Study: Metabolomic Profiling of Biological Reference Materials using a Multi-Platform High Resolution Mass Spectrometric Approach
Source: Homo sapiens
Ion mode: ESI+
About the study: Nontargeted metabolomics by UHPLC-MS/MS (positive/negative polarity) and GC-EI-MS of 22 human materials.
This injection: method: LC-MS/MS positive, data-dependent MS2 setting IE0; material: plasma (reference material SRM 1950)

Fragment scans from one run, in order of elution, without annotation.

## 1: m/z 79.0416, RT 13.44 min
m/z (Th) | Abund
50.0155 | 0.02
51.0232 | 0.02
52.0185 | 0.02
52.0311 | 0.10
53.0025 | 0.46
53.0389 | 0.02
53.9977 | 0.02
54.0104 | 0.02
55.0182 | 0.17
60.0209 | 0.01
64.0184 | 0.01
71.0126 | 0.02
79.0416 | 1.00

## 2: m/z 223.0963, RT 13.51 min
m/z (Th) | Abund
81.0700 | 0.83
84.9140 | 0.69
86.0966 | 0.69
92.0808 | 0.75
95.0852 | 1.00
107.0852 | 0.70
163.1469 | 0.98
181.0861 | 0.95
205.1958 | 0.86

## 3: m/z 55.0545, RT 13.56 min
m/z (Th) | Abund
51.0234 | 0.02
53.0026 | 0.16
53.0390 | 0.35
55.0546 | 1.00

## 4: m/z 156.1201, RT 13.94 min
m/z (Th) | Abund
59.0314 | 0.01
62.9899 | 0.02
75.0260 | 0.01
77.0417 | 0.10
81.0002 | 0.02
87.0624 | 0.04
93.0365 | 0.04
105.0730 | 1.00
115.0938 | 0.02
121.0677 | 0.03
123.0834 | 0.03
128.0889 | 0.02
133.1043 | 0.37
147.1200 | 0.01
156.1203 | 0.01

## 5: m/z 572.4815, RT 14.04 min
m/z (Th) | Abund
57.0701 | 0.02
60.0447 | 0.02
71.0856 | 0.02
79.0542 | 0.02
83.0853 | 0.02
95.0854 | 0.03
98.0603 | 0.02
147.1157 | 0.02
184.0733 | 0.15
251.2366 | 0.02
252.2322 | 0.02
280.2634 | 0.13
288.2084 | 0.04
298.2709 | 0.02
306.2197 | 0.03
316.2016 | 0.02
316.2398 | 1.00
316.2725 | 0.02
334.2094 | 0.02
334.2503 | 0.42
406.8985 | 0.02
572.4791 | 0.76

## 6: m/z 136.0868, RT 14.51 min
m/z (Th) | Abund
136.0215 | 1.00
136.0619 | 0.07
136.0868 | 0.18
136.1119 | 0.13

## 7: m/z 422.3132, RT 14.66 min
m/z (Th) | Abund
60.0446 | 0.02
60.0811 | 0.02
81.0699 | 0.02
86.0963 | 0.06
95.0855 | 0.03
100.1122 | 0.03
104.1072 | 0.02
124.9997 | 0.02
134.0814 | 0.02
137.1317 | 0.01
146.9817 | 0.11
147.9845 | 0.01
184.0733 | 1.00
185.0758 | 0.02
203.0442 | 0.02
221.0546 | 0.04
222.0578 | 0.01
278.2473 | 0.02
320.2586 | 0.02
321.1446 | 0.07
322.1460 | 0.11
422.3177 | 0.02

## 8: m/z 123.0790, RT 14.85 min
m/z (Th) | Abund
54.0339 | 0.10
82.0525 | 1.00
82.0650 | 0.16
96.0810 | 0.09

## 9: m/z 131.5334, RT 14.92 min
m/z (Th) | Abund
62.9293 | 0.04
73.9301 | 0.02
78.9987 | 0.04
88.0042 | 0.63
91.0285 | 0.03
97.0095 | 1.00
97.9562 | 0.03
100.0140 | 0.03
106.0149 | 0.07
115.9640 | 0.19
116.9723 | 0.05
128.1669 | 0.03

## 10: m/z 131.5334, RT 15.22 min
m/z (Th) | Abund
78.9988 | 0.04
88.0042 | 0.72
97.0095 | 1.00
106.0151 | 0.14
115.9641 | 0.19
116.9719 | 0.05
118.0333 | 0.08
121.9659 | 0.04

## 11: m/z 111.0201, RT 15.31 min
m/z (Th) | Abund
57.9354 | 0.02
70.0654 | 0.03
78.9984 | 0.02
84.0812 | 0.02
88.0042 | 0.77
97.0095 | 1.00
106.0151 | 0.11
109.0278 | 0.06

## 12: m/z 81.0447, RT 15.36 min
m/z (Th) | Abund
54.0341 | 1.00
79.0542 | 0.19
81.0449 | 0.58
